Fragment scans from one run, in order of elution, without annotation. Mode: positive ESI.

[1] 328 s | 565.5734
strong (>30%): 281.298 282.280 299.306 310.312
medium (5-30%): 208.887 242.853 282.059 282.209 282.818 283.276 299.777 300.305 309.325 311.312 321.233 327.335 328.281 328.346 334.164 435.794 436.303 485.694 491.724 535.208 547.552 562.363 563.147 563.500
weak (<5%): 341.003 562.530

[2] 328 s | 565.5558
strong (>30%): 282.278 299.309 310.309 327.336
medium (5-30%): 183.030 211.927 235.922 257.190 280.103 281.304 284.127 284.293 307.214 309.324 309.805 311.332 314.760 326.297 347.798 353.316 392.999 470.086 475.188 524.404 546.912 548.813 563.460
weak (<5%): 502.413

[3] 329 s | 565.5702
strong (>30%): 282.279 310.311 565.571
medium (5-30%): 281.292 283.288 299.308 309.332 311.313 327.340 328.339 499.213
weak (<5%): 208.886 242.195 247.140 282.215 284.292 308.280 309.801 351.100 402.236 450.971 459.316 507.317 518.203 527.274 530.801 545.419 549.077 562.862 563.125 563.441

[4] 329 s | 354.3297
strong (>30%): 77.006 331.303
medium (5-30%): 75.026 76.026 78.007 83.084 85.096 89.044 95.018 95.052 101.042 109.101 114.082 117.072 118.072 123.080 130.073 131.093 143.093 149.099 157.015 182.892 209.224 236.245 239.158 245.233 267.254 295.279 313.292 315.293 323.916 332.314 333.305 334.305 349.324 352.179

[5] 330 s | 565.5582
strong (>30%): 282.278 299.304 309.330 310.309 327.332 565.562
medium (5-30%): 175.115 183.025 195.098 206.896 281.223 281.285 282.247 283.276 299.273 311.301 311.326 312.310 313.310 330.339 332.312 342.774 354.192 406.239 407.313 505.158 547.552 549.543 551.509 562.409 563.311 563.444

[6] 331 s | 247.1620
strong (>30%): 124.087
medium (5-30%): 124.036 125.087 148.092 149.095 158.983 166.115 176.125 186.866 189.104 206.139 247.160
weak (<5%): 166.983

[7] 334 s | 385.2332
strong (>30%): 385.236
medium (5-30%): 83.024 97.104 194.215 228.146 237.112 264.059 264.275 267.114 287.118 295.269 338.349 339.341 360.333 364.355 366.142 383.220 383.304

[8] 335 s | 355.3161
strong (>30%): 313.293 331.303
medium (5-30%): 75.030 77.008 85.106 89.042 90.977 99.063 113.079 117.074 119.074 121.069 125.108 131.090 132.090 135.083 141.110 143.084 147.093 148.085 153.165 157.102 161.098 163.115 169.143 180.111 205.163 223.191 246.233 332.104 332.304 333.312 345.254 349.319 350.325 355.316

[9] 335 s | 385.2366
strong (>30%): 385.238
medium (5-30%): 80.948 98.096 173.085 185.156 188.975 191.002 191.144 213.191 223.973 224.986 226.223 228.221 287.130 299.128 333.382 338.342 342.773 343.856 344.288 357.193 383.287 383.322
weak (<5%): 285.117

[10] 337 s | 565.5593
strong (>30%): 282.277 299.306 310.313 327.338
medium (5-30%): 88.052 129.849 132.982 208.890 216.926 242.132 276.953 281.298 283.284 284.283 285.125 300.296 309.325 311.302 327.277 328.341 346.783 363.819 369.197 373.759 419.926 433.282 434.278 449.910 454.745 524.401 525.419 550.396 558.680 560.348 563.388 563.447

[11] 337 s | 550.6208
strong (>30%): 126.027 156.031 169.085 195.124 238.197 244.846 259.998 265.177 282.269 313.899 331.308 339.128 342.303 355.071 355.774 363.166 381.308 391.318 408.942 424.311 437.015 488.942 491.286 506.233 511.292 548.043 548.393
medium (5-30%): 330.816 419.021 422.428 497.078 545.926

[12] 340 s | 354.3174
strong (>30%): 331.301 332.301 354.318
medium (5-30%): 75.028 77.006 79.023 85.045 100.068 101.046 107.054 111.063 111.120 113.075 115.059 118.076 122.069 129.074 131.091 146.067 184.887 231.197 235.138 244.130 245.230 251.270 265.270 293.244 294.167 295.279 313.298 321.323 333.301 349.311 350.265
weak (<5%): 314.335 315.762

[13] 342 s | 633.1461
strong (>30%): 633.151
medium (5-30%): 82.948 89.061 169.057 221.082 237.080 267.001 268.009 297.090 299.062 351.828 356.072 358.065 360.020 372.109 373.102 373.803 374.091 374.128 404.055 465.317 477.111 515.312 546.655 571.334 630.540 631.281
weak (<5%): 224.070 283.051 291.970 296.068 379.034 423.270 518.203 560.160 614.259

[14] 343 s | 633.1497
strong (>30%): 633.152
medium (5-30%): 373.102
weak (<5%): 80.947 167.049 167.070 169.103 177.015 219.105 223.061 224.061 225.056 227.038 281.053 287.000 300.064 301.053 342.035 355.078 356.060 357.059 358.087 359.055 371.098 372.090 373.060 374.096 430.092 431.072 431.211 446.115 447.113 544.635 617.221 620.251 624.743 631.545

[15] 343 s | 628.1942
strong (>30%): 224.067 355.069 356.067 357.070 371.103 372.108
medium (5-30%): 90.977 104.108 151.943 167.053 223.065 225.052 227.042 227.124 266.992 281.053 282.050 285.015 287.006 297.085 298.080 299.056 300.062 341.017 359.026 360.028 370.882 373.110 429.090 430.097 432.870 445.108 447.114 511.320 622.599 626.645

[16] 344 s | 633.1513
strong (>30%): 633.150
medium (5-30%): 357.068 371.105 373.099
weak (<5%): 80.948 137.053 170.129 180.986 197.043 223.063 224.899 225.063 267.998 282.965 299.062 309.159 345.000 352.972 355.076 360.060 360.736 372.092 374.097 382.289 428.969 429.105 429.276 429.442 439.222 446.124 447.118 541.176 577.415 631.216 631.389 631.573

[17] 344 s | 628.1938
strong (>30%): 223.065 268.994 297.085 355.059 356.074 371.096 372.102 429.085
medium (5-30%): 147.061 153.006 213.222 225.039 236.161 256.819 267.002 271.929 281.052 285.018 286.012 298.343 299.060 299.811 312.756 341.988 355.803 357.073 373.101 380.145 391.309 426.959 430.099 445.126 446.117 447.118 449.373 484.357

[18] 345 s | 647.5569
strong (>30%): 647.561
weak (<5%): 138.002 181.085 188.913 279.159 329.240 364.069 392.306 395.084 395.127 413.189 417.329 429.169 466.022 475.360 504.266 505.286 506.384 523.655 531.534 538.315 591.400 600.403 602.501 607.505 623.036 636.641 644.323 644.601 645.400 645.462 645.493

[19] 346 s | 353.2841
strong (>30%): 353.281
medium (5-30%): 117.075 313.297 331.303 351.173
weak (<5%): 93.036 99.060 100.062 101.046 124.093 127.095 127.117 129.074 131.089 142.127 143.034 147.089 164.057 193.156 230.141 244.893 295.085 295.223 295.279 295.304 306.163 308.905 311.155 314.300 318.990 331.880 332.300 338.156 349.292 351.004

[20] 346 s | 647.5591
strong (>30%): 647.559
weak (<5%): 122.010 124.091 190.905 239.197 288.151 314.109 324.152 339.146 359.247 391.326 392.305 393.287 404.260 429.161 439.324 475.196 479.207 497.173 512.273 527.816 587.548 596.359 599.107 601.371 602.537 603.512 608.499 615.004 626.555 643.580 644.286 644.374 644.473 644.590 645.596

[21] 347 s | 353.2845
strong (>30%): 113.078 313.293 331.299
medium (5-30%): 88.999 95.016 111.060 115.964 117.077 125.134 131.090 145.107 147.086 169.142 182.874 195.125 202.167 219.002 251.282 253.286 258.862 267.227 268.972 269.246 295.286 303.720 306.758 314.285 332.290 332.314 350.309 351.156 351.197
weak (<5%): 99.061

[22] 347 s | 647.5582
strong (>30%): 647.559
medium (5-30%): 93.033 137.012 209.077 253.215 335.162 356.944 371.168 389.354 476.204 577.230 577.638 588.546 623.050 626.581 644.420 644.594 645.492
weak (<5%): 218.925 342.301 351.264 431.292 449.708 455.350 587.556 604.991 639.712 645.004

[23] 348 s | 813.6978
strong (>30%): 184.074
medium (5-30%): 124.973 184.012 185.078 393.051 403.295 559.977 594.782 694.662 774.731 810.594 810.657 811.569
weak (<5%): 385.797 402.722 458.716 533.232 571.967 644.956 647.577 744.524 777.028

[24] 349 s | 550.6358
strong (>30%): 82.948 138.043 162.909 196.863 237.077 240.101 251.112 261.881 285.132 295.218 298.349 317.655 352.977 357.137 360.325 377.154 419.214 421.983 429.172 438.485 456.677 487.403 517.307 547.465
medium (5-30%): 509.610

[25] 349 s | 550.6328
strong (>30%): 550.633
medium (5-30%): 183.214 270.863 298.343 305.140 318.204 379.335 491.467 510.264
weak (<5%): 162.903 190.906 208.867 245.075 279.085 292.235 310.839 320.188 325.841 353.269 431.386 440.944 445.003 480.725 508.993 524.183 538.787 548.207 548.668

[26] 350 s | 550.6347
strong (>30%): 550.627
medium (5-30%): 119.083 119.958 298.344 548.274
weak (<5%): 184.891 252.142 297.353 298.057 300.337 353.272 423.933 436.818 443.755 459.386 468.003 517.269 527.446 531.335 545.444 545.509 548.352 548.533

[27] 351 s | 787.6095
strong (>30%): 184.072
medium (5-30%): 185.076 308.297 433.050 475.238 621.411 647.552 685.601 783.567 784.568 785.168 785.589
weak (<5%): 256.817 275.065 275.968 310.829 381.319 473.208 503.415 621.468 785.328

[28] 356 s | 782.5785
strong (>30%): 184.074 782.574
weak (<5%): 185.075

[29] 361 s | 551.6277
strong (>30%): 551.633
medium (5-30%): 136.066 190.899 200.981 209.074 211.964 236.938 251.244 274.829 282.274 287.820 295.002 300.283 311.308 315.317 323.134 384.779 384.827 396.335 402.758 511.305 514.406 536.520 547.305 547.410 549.333 549.611

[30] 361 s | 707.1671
strong (>30%): 707.171
medium (5-30%): 357.077 372.104
weak (<5%): 82.943 207.987 223.081 258.931 269.977 285.811 286.184 297.083 299.066 301.849 304.876 342.025 343.771 356.066 369.785 373.100 374.122 376.101 382.854 388.757 402.827 431.163 481.953 501.096 543.059 585.743 647.554 649.565 659.987 660.491 680.167 705.466 705.575

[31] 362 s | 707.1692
strong (>30%): 707.170
weak (<5%): 184.073 192.075 196.994 223.061 226.037 281.049 282.058 297.079 299.056 300.072 301.052 339.802 355.075 356.075 357.056 358.071 359.025 372.095 373.099 373.806 374.100 432.090 433.092 446.114 447.122 505.351 522.144 553.756 560.527 568.817 627.621 647.567 692.170 697.243 703.220

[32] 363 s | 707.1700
strong (>30%): 707.168
medium (5-30%): 80.951 184.072
weak (<5%): 107.969 185.073 224.063 287.000 301.043 319.167 326.806 342.023 343.016 344.020 356.080 357.061 358.069 362.009 371.108 372.100 372.815 373.096 380.207 403.971 413.690 421.762 430.091 448.122 449.124 478.801 510.952 543.979 577.421 646.002 647.561 663.187 704.589

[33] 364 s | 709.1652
strong (>30%): 707.166 709.168
medium (5-30%): 80.947 258.812 288.831 355.071 375.839 542.969 579.590 706.730 707.079
weak (<5%): 159.119 185.079 196.861 310.928 381.287 451.113 539.760 576.173 643.529 649.596

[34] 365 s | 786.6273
strong (>30%): 184.074
medium (5-30%): 185.080 559.516 782.575 783.566 784.571
weak (<5%): 549.691 647.563

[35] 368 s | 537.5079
strong (>30%): 282.280 299.307
medium (5-30%): 281.294 283.279 284.289 300.309

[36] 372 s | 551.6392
strong (>30%): 551.636
medium (5-30%): 82.944 96.924 128.964 150.929 182.159 249.180 275.081 279.964 282.277 298.102 324.901 326.777 441.888 489.357 507.971 512.901 533.532 549.442
weak (<5%): 371.103 444.234 488.482 488.691 549.400

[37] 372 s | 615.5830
strong (>30%): 615.585
medium (5-30%): 133.090 140.066 184.889 214.828 244.918 281.837 309.945 312.992 367.146 397.003 407.133 419.312 461.700 532.965 534.459 547.932 559.501 560.517 564.856 597.906 611.930 612.588 613.152 613.463

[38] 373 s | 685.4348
strong (>30%): 685.442
medium (5-30%): 98.105 137.131 165.052 254.825 272.838 323.125 343.893 348.220 381.222 388.013 391.777 414.975 423.241 486.711 507.964 517.320 518.766 547.344 559.545 586.739 599.448 614.344 618.900 683.022 683.422
weak (<5%): 216.922 291.972 326.775 342.774 399.253 482.674 514.976 532.704 560.520 682.358

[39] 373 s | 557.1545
strong (>30%): 557.150
medium (5-30%): 90.979 160.962 177.929 196.868 198.858 202.039 216.920 221.146 223.067 233.072 238.908 246.078 275.281 279.896 282.847 283.836 284.817 285.820 288.000 292.820 315.034 342.771 351.128 351.953 352.797 354.957 372.097 372.164 387.891 393.057 394.760 438.959 470.891 524.378 538.804

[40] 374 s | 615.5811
strong (>30%): 615.586
medium (5-30%): 80.950 175.030 190.903 196.859 216.921 223.877 226.964 232.894 247.925 257.779 258.817 275.196 342.781 349.226 356.059 383.402 389.976 398.721 418.260 418.872 425.329 449.370 474.175 476.013 477.193 484.891 498.078 512.934 526.881 554.792 559.514 568.685 612.436 613.358 613.482

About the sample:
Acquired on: maXis
Study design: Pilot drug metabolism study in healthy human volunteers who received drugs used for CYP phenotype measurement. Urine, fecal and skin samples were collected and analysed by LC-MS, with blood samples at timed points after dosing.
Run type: blank
Dataset: DrugMetabolism
MassIVE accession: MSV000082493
